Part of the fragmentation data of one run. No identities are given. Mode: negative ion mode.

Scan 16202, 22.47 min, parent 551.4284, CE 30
 Product m/z         Int.
     58.8957           12
     59.0128          100
     83.9013           13
     91.0208           15
     99.9444           13
    245.0657           13
    347.1851           13
    405.7628           13
    483.4429           21
    507.5166           22
    521.5334           28

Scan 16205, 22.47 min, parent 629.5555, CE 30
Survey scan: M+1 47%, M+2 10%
 Product m/z         Int.
     63.0043           87
     93.9859          100
     96.0041           85
    177.0531           82
    205.0652           82
    338.1484           89
    384.3819           90

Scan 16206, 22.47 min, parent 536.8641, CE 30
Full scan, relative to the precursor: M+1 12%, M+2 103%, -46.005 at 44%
 Product m/z         Int.
     59.0128           54
     74.0023           18
    174.8060           20
    213.8679          100
    258.7386           23
    264.9282           19
    270.1590           20
    306.2367           19
    333.8972           20

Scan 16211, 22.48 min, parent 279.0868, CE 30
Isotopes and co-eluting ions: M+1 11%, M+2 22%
 Product m/z         Int.
     58.9720            2
    128.0092          100
    145.1232            3
    215.1149           11
    236.9162            7
    239.9958            3
    243.1098           10

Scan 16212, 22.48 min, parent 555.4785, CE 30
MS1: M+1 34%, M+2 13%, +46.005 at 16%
 Product m/z         Int.
     55.0183           10
     91.0210          100
     93.0167           86
    133.0682           16
    184.1164           13
    463.4514           80
    510.8780           11

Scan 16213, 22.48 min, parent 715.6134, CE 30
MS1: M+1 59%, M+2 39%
 Product m/z         Int.
    145.8224           20
    213.9752          100
    280.0789           19
    282.7937           19
    527.4081           21
    539.8899           18

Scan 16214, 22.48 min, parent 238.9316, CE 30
 Product m/z         Int.
     72.0846            2
     91.0210            5
    102.9558           36
    112.9846            3
    180.9077            5
    195.1384           16
    213.9507            3
    213.9659            4
    223.0282          100

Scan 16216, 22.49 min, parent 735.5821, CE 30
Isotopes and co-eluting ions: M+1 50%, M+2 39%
 Product m/z         Int.
     91.0209          100
    144.9380           93
    486.5654           88
    540.6399           99
    577.8723           92
    591.0443           89

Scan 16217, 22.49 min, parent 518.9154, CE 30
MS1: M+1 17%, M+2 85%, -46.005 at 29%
 Product m/z         Int.
    166.0423           82
    182.9374           80
    211.1326           88
    364.3804          100
    448.9185           92

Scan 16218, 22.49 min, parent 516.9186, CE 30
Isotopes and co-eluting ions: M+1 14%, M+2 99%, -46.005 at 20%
 Product m/z         Int.
     97.8567           61
    112.0905           67
    258.1379          100
    279.1553           74
    435.7573           73

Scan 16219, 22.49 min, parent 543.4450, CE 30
 Product m/z         Int.
     84.0875           68
     91.0211          100
     91.8845           79
     93.0003           78
    113.0872           71
    148.9383           69
    278.9927           77
    310.7628           70
    355.9434           78
    499.7240           76

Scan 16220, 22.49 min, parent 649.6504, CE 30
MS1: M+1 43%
 Product m/z         Int.
     59.0128          100
     68.0024           19
     91.0211           50
    145.8680           18
    195.9280           23
    243.8081           19
    262.9731           21
    272.9039           22
    376.9010           24
    600.9603           23
    619.6415           27
    629.4619           18
    649.6491           87

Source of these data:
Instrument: Thermo Q Exactive HF-X Orbitrap
Preparation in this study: Plasma fractionated by FPLC (Superose 6); lipids extracted with MTBE/methanol/water with SPLASH internal standard; reversed-phase C30 LC-MS, Q Exactive HF-X, polarity switching, 200-1400 m/z.
Study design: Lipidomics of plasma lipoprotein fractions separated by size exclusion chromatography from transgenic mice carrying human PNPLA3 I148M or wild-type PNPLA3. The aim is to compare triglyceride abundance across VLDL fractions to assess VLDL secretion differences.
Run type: pooled QC
Method: reversed phase C30, polarity switching
Run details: sample source: Plasma VLDL Fraction; sec fraction: QC Pool
Study: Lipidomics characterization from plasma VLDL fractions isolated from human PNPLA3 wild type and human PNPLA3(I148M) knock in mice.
